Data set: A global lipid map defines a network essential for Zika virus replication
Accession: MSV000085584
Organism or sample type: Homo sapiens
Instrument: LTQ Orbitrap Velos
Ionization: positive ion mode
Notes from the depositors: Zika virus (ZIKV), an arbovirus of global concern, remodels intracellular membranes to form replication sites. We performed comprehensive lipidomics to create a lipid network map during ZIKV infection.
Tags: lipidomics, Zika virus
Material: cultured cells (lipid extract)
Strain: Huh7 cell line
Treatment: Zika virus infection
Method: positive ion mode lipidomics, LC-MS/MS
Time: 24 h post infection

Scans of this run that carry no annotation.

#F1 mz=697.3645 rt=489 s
310.375 18
320.961 13
367.026 12
577.603 22
581.250 18
599.532 100
610.447 12
612.212 84
615.163 39
617.998 33
637.368 43
638.445 58
639.411 39
640.125 17
653.158 13
678.768 14
679.797 71
680.510 33

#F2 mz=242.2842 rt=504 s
71.099 100
85.113 77
95.055 1
100.059 1
130.163 1
184.196 2
200.081 8
214.245 11
224.085 8
225.204 5
225.854 1

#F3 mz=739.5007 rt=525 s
115.873 1
128.954 2
170.056 8
213.125 5
214.129 1
219.175 38
303.166 11
308.948 1
493.211 2
511.104 1
521.333 27
532.279 2
533.283 6
548.274 7
549.276 18
601.322 1
683.350 8
739.492 100

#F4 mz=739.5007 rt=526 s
170.003 4
219.076 34
303.190 12
388.153 6
521.267 100
532.256 5
533.354 8
548.246 19
549.308 29
550.344 8
637.721 4
654.286 5
655.176 4
657.000 7
681.435 7
683.366 17
721.453 11
722.436 7

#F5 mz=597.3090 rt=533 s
387.256 19
419.276 10
455.172 27
489.599 12
507.525 100
511.086 18
512.064 21
513.069 21
515.122 40
535.188 11
537.030 27
539.030 30
540.990 35
553.030 29
556.890 11
579.274 59
580.354 20
581.022 16

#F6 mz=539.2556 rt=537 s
131.083 5
141.055 2
143.992 3
158.990 47
174.945 18
230.987 27
253.120 16
287.115 4
454.022 5
457.060 8
479.032 5
481.019 11
482.322 4
483.193 100
495.119 4
512.965 2
521.381 3
522.197 11

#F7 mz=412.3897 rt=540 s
128.953 11
129.101 2
161.164 2
164.032 2
164.918 2
221.964 2
244.930 3
268.894 4
284.355 2
291.932 2
295.193 10
296.724 2
301.141 19
304.919 2
311.294 100
313.208 3
346.171 3
394.857 2

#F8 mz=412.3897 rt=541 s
295.246 2
301.154 11
311.346 100
312.339 4
313.163 3
326.958 7
340.325 3
344.022 2
352.237 4
353.164 12
354.132 15
356.327 4
371.083 13
373.228 2
381.242 2
394.243 8
395.324 13
396.153 2

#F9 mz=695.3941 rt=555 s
128.953 2
353.188 17
357.145 1
417.191 4
525.214 3
581.279 35
613.410 7
637.341 100
695.394 13

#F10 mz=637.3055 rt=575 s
337.014 31
363.193 8
371.128 5
393.079 99
413.049 12
449.147 9
469.104 25
525.172 31
581.259 100

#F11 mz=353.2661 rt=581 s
161.172 11
172.109 10
186.176 20
191.202 9
197.081 9
219.252 10
275.213 12
293.185 22
295.302 34
297.354 11
298.065 9
311.370 10
313.280 12
317.207 11
321.345 21
325.376 17
335.362 100
336.221 26

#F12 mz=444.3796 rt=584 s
173.088 77
174.015 42
175.111 71
222.276 23
257.215 34
285.281 53
359.063 100
363.017 74
384.049 23
385.230 32
386.301 77
387.359 43
399.942 30
409.072 31
426.201 63
427.144 31
429.236 39
444.380 56

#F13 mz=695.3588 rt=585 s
312.262 19
503.266 21
580.439 19
593.265 30
597.508 58
599.207 24
610.029 47
611.002 50
613.076 99
614.007 21
621.214 51
635.152 50
637.251 100
639.127 32
651.034 41
665.193 21
676.592 26
677.532 48

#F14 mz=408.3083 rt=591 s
220.148 11
221.135 83
222.227 13
248.130 12
249.258 25
250.121 100
266.092 66
267.083 3
294.210 5
322.904 5
326.913 4
334.292 7
351.329 3
362.272 61
364.941 4
390.279 7
391.362 7
406.358 16

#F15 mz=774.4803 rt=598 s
345.144 27
433.050 22
598.323 31
633.603 21
689.124 54
689.855 46
692.201 94
693.152 57
710.916 19
714.643 100
715.424 38
716.246 72
718.555 24
730.130 24
730.984 36
749.299 23
756.627 72
757.575 73

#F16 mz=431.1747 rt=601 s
160.961 80
178.957 18
224.972 46
242.972 6
255.108 5
279.198 5
311.214 81
312.279 18
318.995 40
320.896 13
335.089 25
357.147 5
371.161 3
373.130 4
375.041 100
376.069 4
399.306 3
413.214 8

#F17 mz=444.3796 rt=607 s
114.980 2
128.953 11
132.007 19
132.991 3
134.001 3
156.006 12
157.010 2
158.002 2
173.033 100
174.038 17
175.028 28
176.992 3
191.044 3
274.907 2
311.294 6
386.237 9
387.228 2
395.202 2

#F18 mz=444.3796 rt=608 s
131.974 23
134.056 13
172.980 100
173.983 54
174.978 97
311.283 31
325.363 16
358.922 37
362.937 15
383.992 19
385.172 27
386.287 78
387.195 64
388.196 15
400.108 14
426.405 30
427.300 28
429.087 19

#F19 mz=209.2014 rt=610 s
94.081 2
98.044 1
109.150 1
135.087 6
138.020 2
139.116 37
149.034 45
149.902 2
152.148 2
153.150 6
163.117 2
166.982 38
181.158 3
191.088 100
191.945 5
206.188 2

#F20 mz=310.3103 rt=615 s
129.036 2
163.189 2
183.044 2
193.166 2
213.215 1
228.275 100
234.251 1
250.287 2
251.287 2
262.259 1
267.139 1
269.198 1
283.220 2
293.291 4

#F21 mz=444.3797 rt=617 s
175.034 14
266.083 15
278.050 14
285.151 19
286.212 26
311.371 100
328.903 19
357.223 18
384.135 24
387.067 21
389.098 14
400.992 21
403.171 29
404.198 14
409.233 20
426.266 40
427.380 58
429.989 24

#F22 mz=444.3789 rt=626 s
152.190 12
302.211 20
311.334 100
359.104 59
359.889 20
362.153 18
362.983 37
367.255 11
370.125 12
384.099 34
385.120 32
386.119 21
387.007 26
401.137 18
403.162 22
426.317 37
427.267 37
429.131 51

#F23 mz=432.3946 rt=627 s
311.295 32
312.298 100
313.301 79
432.395 56

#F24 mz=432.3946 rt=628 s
311.315 31
312.296 100
313.253 56

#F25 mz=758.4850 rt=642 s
184.057 57
281.034 73
420.232 32
503.229 48
540.393 41
672.994 92
673.984 43
676.106 95
677.062 100
697.456 30
698.249 49
699.401 35
700.316 72
712.850 36
714.132 49
715.097 32
740.403 24
741.566 45

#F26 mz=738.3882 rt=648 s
302.095 30
356.908 21
427.064 11
496.441 10
520.268 100
548.237 75
653.041 54
654.143 40
656.121 35
657.236 25
671.094 15
678.101 10
679.238 35
680.808 30
694.305 24
695.032 24
720.288 41
721.413 26

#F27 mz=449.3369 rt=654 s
136.942 9
243.194 18
285.012 12
289.228 11
328.120 19
353.259 28
363.853 44
364.863 32
367.093 18
380.976 9
389.226 15
390.767 43
393.176 15
407.443 27
408.295 10
431.404 100
432.707 17
438.441 12

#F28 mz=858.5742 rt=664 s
219.200 22
308.210 59
364.132 76
454.413 33
486.413 29
552.234 35
598.116 23
673.679 28
771.606 100
773.295 67
774.124 69
776.480 72
777.507 31
798.378 93
800.633 34
828.606 22
831.218 27
840.588 60

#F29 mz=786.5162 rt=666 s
184.118 16
480.037 14
481.107 31
502.101 14
568.318 13
601.521 26
701.258 43
702.182 43
704.874 40
705.514 100
727.287 37
728.228 18
729.395 50
730.342 17
743.236 13
745.321 17
768.473 25
769.458 21

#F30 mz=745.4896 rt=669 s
203.061 5
219.153 100
438.961 6
463.297 3
616.355 3
659.433 3
660.313 4
661.299 6
663.234 9
664.305 5
671.764 4
672.461 9
685.520 6
686.512 3
687.447 7
726.617 3
727.738 14
728.475 20

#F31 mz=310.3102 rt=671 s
72.057 24
114.152 54
121.120 5
128.168 52
135.105 22
142.148 98
149.170 19
156.123 91
163.168 15
170.158 73
177.216 13
184.173 55
212.237 38
240.266 61
247.202 100
254.243 62
265.293 33
293.303 12

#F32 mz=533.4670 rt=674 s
144.969 20
309.243 11
405.484 9
446.426 15
448.281 67
449.200 31
451.120 21
473.222 15
474.332 17
475.231 100
475.931 9
488.014 17
489.433 19
491.443 10
497.448 19
515.470 60
516.493 51
525.007 40

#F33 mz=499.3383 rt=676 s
107.967 48
121.151 16
121.155 17
164.869 20
164.922 100
171.176 25
186.179 21
229.109 20
233.047 16
246.185 19
261.863 22
323.227 45
325.186 23
329.243 79
363.197 20
383.953 19
452.050 19
482.294 22

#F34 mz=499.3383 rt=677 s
165.059 7
215.132 5
265.268 5
286.152 6
316.671 5
329.240 5
351.219 10
392.716 6
414.169 100
415.038 9
439.271 21
441.255 46
442.150 10
443.117 10
463.332 11
476.543 10
481.479 32
482.456 34

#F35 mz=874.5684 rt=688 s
335.234 29
337.738 29
483.693 25
688.599 31
689.747 45
774.037 23
789.259 100
790.174 31
792.260 32
793.031 45
814.249 37
816.148 24
817.087 23
830.161 30
831.250 43
839.658 26
856.413 37
857.559 48

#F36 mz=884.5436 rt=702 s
287.016 34
385.359 39
579.326 28
621.650 100
761.469 24
766.809 23
799.404 54
800.340 66
802.499 59
803.387 35
811.375 24
824.443 49
828.194 29
840.215 25
849.374 26
854.284 26
866.957 36
867.742 26

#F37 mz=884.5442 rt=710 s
286.963 47
621.519 100
666.495 8
762.469 9
797.603 13
799.384 9
802.373 7
803.209 19
822.319 7
825.470 7
827.683 8
840.376 16
841.367 8
853.843 16
854.667 16
862.805 7
867.031 7
867.677 8

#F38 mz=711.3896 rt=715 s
341.416 2
497.234 4
511.334 1
607.110 2
626.146 8
627.103 6
629.292 8
643.273 2
651.124 3
652.193 3
653.357 100
667.074 2
667.991 3
683.632 2
689.463 2
693.367 3
694.356 6
698.348 3

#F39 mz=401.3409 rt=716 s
159.182 7
175.139 14
221.202 5
229.255 5
239.158 6
253.204 8
255.227 5
257.246 5
271.259 9
283.323 6
323.311 7
341.250 8
343.135 11
355.360 7
365.293 82
366.417 7
383.346 100
384.278 16

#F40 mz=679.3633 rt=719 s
266.935 19
336.353 12
415.298 8
491.126 6
539.032 14
574.650 25
580.161 7
585.051 10
594.014 12
597.132 33
598.192 23
618.851 8
621.337 65
635.422 9
637.871 10
661.477 86
662.515 100
670.422 15

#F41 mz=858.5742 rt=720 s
371.044 18
516.448 16
640.250 18
643.147 14
645.259 17
654.291 13
673.590 30
695.186 25
771.544 100
772.859 17
773.871 14
777.130 54
798.644 37
800.387 37
802.381 14
814.868 16
819.206 14
840.599 40

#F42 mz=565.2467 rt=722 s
159.047 1
215.121 4
241.192 4
243.174 1
271.208 10
279.106 6
335.162 19
377.212 1
453.134 7
509.197 100

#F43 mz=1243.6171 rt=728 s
433.317 1
509.193 1
510.159 2
511.207 1
565.160 2
566.360 3
621.298 56
622.305 100
623.281 52

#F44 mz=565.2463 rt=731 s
215.099 3
241.140 4
271.206 10
279.028 5
335.139 17
377.110 1
453.165 6
509.137 100

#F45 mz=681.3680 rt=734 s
234.973 7
250.792 8
310.359 6
342.362 6
353.347 9
515.389 10
519.454 15
537.361 9
557.705 12
585.222 9
596.220 11
599.105 7
621.387 39
622.323 100
628.892 8
638.754 7
662.789 7
663.392 18

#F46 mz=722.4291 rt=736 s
184.059 11
291.266 6
341.190 7
621.357 6
623.335 9
624.083 5
637.281 16
638.059 6
640.058 7
641.140 15
659.404 10
661.677 8
662.327 6
663.108 8
664.137 9
666.799 8
704.359 15
705.452 100

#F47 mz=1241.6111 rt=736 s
403.197 13
508.965 10
543.197 9
620.187 9
621.231 100
837.695 22
964.409 13
969.700 18
990.386 9
991.367 12
1076.544 24
1138.377 12
1159.161 10
1178.694 15
1179.581 13
1195.308 22
1197.752 12
1211.461 14

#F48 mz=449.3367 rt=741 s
128.955 14
141.014 15
281.215 13
289.261 9
343.172 11
353.131 11
363.908 13
364.934 24
366.954 35
368.081 15
389.236 17
390.986 62
393.676 15
404.968 25
419.285 16
431.286 100
432.422 31
433.190 23

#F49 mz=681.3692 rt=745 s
262.307 100
263.332 32
417.441 9
500.461 67
501.503 89
502.552 20
503.565 21
518.555 39
538.408 9
596.054 19
597.009 13
599.026 13
620.436 13
621.658 16
622.490 16
623.153 13
663.514 16
673.096 14

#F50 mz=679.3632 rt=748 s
194.246 6
219.192 5
360.212 9
383.953 13
479.074 9
536.428 7
569.359 8
594.151 7
595.084 6
597.186 30
598.261 6
618.392 14
619.353 8
621.301 40
621.950 5
652.951 7
661.413 38
662.509 100

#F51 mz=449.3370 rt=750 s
142.137 17
289.356 14
290.279 14
291.229 17
329.287 13
364.717 46
366.980 31
375.777 13
388.717 12
389.357 23
390.212 12
391.166 44
408.186 13
412.347 14
430.229 13
431.430 100
432.337 20
433.316 26

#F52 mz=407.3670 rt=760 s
159.104 37
173.131 25
177.138 36
187.165 48
191.188 32
201.186 42
213.190 41
215.198 45
217.205 43
227.210 100
229.206 48
255.231 31
257.268 54
269.233 48
283.244 69
297.260 33
311.308 30
337.292 32

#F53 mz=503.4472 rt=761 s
128.922 10
227.026 9
385.065 9
417.960 38
418.907 17
421.121 39
421.945 11
440.964 10
444.544 21
445.411 23
459.031 11
459.990 16
461.000 12
476.964 9
485.214 31
486.285 100
494.683 20
498.180 9

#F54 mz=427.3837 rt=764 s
192.238 6
195.194 6
204.238 6
217.197 8
218.181 10
230.259 6
231.248 8
232.209 11
233.229 7
258.187 9
259.268 6
269.269 6
286.212 9
287.269 13
357.257 8
408.362 11
409.391 100
427.385 9

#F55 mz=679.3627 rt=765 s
265.152 11
269.086 6
396.722 7
491.340 9
536.390 7
555.713 13
594.089 17
595.090 14
597.017 34
598.148 11
618.730 9
619.346 7
621.196 32
643.208 11
657.789 9
661.377 52
662.379 100
670.925 8

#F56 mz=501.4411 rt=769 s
224.040 35
330.323 30
343.131 31
357.234 68
381.258 24
406.355 25
413.258 41
417.181 27
419.277 45
443.164 77
444.050 47
456.016 20
456.984 26
459.065 19
474.483 40
483.458 100
484.395 69
485.264 25

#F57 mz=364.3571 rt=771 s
97.088 1
100.132 22
125.139 1
149.152 2
165.139 1
177.194 1
182.231 2
198.240 1
210.234 3
224.264 3
247.226 9
252.306 2
280.221 1
282.293 28
283.340 1
294.362 3
346.320 1
364.357 100

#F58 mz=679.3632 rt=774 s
184.111 32
397.420 10
512.315 10
535.272 8
581.652 7
588.439 10
589.818 7
594.421 16
597.142 25
598.282 7
619.097 12
620.240 8
621.438 15
633.516 9
635.644 12
644.288 13
661.310 45
662.479 100

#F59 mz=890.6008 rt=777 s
111.898 18
122.983 21
225.163 21
251.739 19
297.320 19
398.369 23
435.116 26
487.218 65
505.224 59
509.204 100
510.207 56
527.216 39
559.223 20

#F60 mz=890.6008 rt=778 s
302.892 7
385.141 6
487.198 61
488.258 46
505.272 7
507.286 26
509.235 100
510.130 54
511.291 17
527.310 8
528.495 9
630.124 9
805.632 17
831.268 11
846.804 6
871.624 5
872.759 14
873.554 6

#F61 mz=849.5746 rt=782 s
163.112 2
179.107 2
184.074 2
189.163 1
203.139 2
219.175 100
252.062 8
262.118 2
280.128 2
294.109 3
308.124 51
332.921 1
336.192 21
364.187 23

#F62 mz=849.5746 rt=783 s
219.169 22
308.021 20
364.045 52
469.174 4
470.129 28
526.192 24
576.227 4
580.084 6
581.019 8
582.135 100
688.423 6
742.558 4
743.839 7
744.475 10
776.573 4
799.499 5
800.451 16
832.562 7

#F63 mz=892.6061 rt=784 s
120.966 27
195.003 20
385.274 23
386.276 21
387.289 23
388.291 22
407.257 24
408.258 21
409.271 16
410.274 19
487.217 13
488.221 15
489.232 9
490.237 8
505.233 91
506.236 95
507.248 100
508.252 94

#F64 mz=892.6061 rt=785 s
407.345 4
408.382 5
409.378 3
410.331 6
487.183 4
488.258 4
489.280 4
490.292 7
505.219 97
506.263 74
507.266 100
508.326 83
512.331 5
807.286 7
833.095 4
834.896 4
874.565 48
875.568 7

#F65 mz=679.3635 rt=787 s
184.055 20
185.110 6
265.208 5
423.261 8
558.946 6
569.346 6
594.205 25
594.965 15
597.353 22
611.299 8
619.279 18
620.746 36
621.588 24
623.878 7
626.243 8
635.137 13
661.550 36
662.519 100

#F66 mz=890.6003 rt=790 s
485.297 6
486.366 9
487.372 13
488.299 11
505.236 33
507.323 38
509.231 19
510.312 11
511.200 14
512.290 11
803.617 6
805.244 5
809.228 5
832.113 4
864.383 4
872.536 4
873.592 16
890.605 100

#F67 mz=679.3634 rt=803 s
184.111 49
324.278 6
413.470 6
421.260 6
424.411 6
540.308 9
576.809 5
594.104 18
595.038 15
596.978 33
618.937 9
620.067 10
621.250 19
623.428 6
635.180 14
648.525 5
661.548 23
662.477 100

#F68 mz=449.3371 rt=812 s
129.060 17
281.191 15
289.246 26
291.198 16
309.160 38
343.293 13
364.075 40
365.111 45
367.178 21
381.169 48
389.182 53
391.217 84
408.187 18
415.421 30
422.380 17
426.434 16
431.320 100
433.336 31

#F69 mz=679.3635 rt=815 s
184.058 67
452.275 19
581.474 17
594.466 58
595.443 15
596.890 82
597.757 10
618.198 15
619.420 33
620.721 11
621.436 57
628.088 13
635.261 30
636.514 28
650.694 11
661.028 44
661.762 77
662.451 100

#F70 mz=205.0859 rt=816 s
116.087 18
137.011 20
162.128 38
164.921 87
178.960 59
194.816 19
205.088 100

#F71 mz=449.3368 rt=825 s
141.078 21
143.178 19
235.236 14
285.216 27
290.216 22
291.226 21
354.201 20
363.268 23
363.963 23
365.122 19
367.011 49
379.398 18
389.261 20
391.261 37
405.095 22
431.397 100
432.261 22
433.173 19

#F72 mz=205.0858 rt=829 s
121.101 81
135.117 79
141.924 27
149.133 51
162.128 42
163.148 41
164.920 100
176.172 28
205.088 82

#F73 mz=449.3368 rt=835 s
100.136 11
128.935 11
141.174 18
142.175 13
279.252 14
289.225 13
290.142 34
291.176 17
363.968 17
366.991 28
381.006 11
386.252 19
386.861 15
389.137 36
391.119 55
431.413 100
432.373 13
433.184 25

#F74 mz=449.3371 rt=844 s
141.034 20
142.128 26
290.275 21
291.191 18
308.308 15
309.261 21
367.045 39
376.383 15
389.072 34
391.158 38
404.973 10
407.107 8
413.083 12
419.213 8
423.025 12
431.371 100
432.360 22
441.104 10
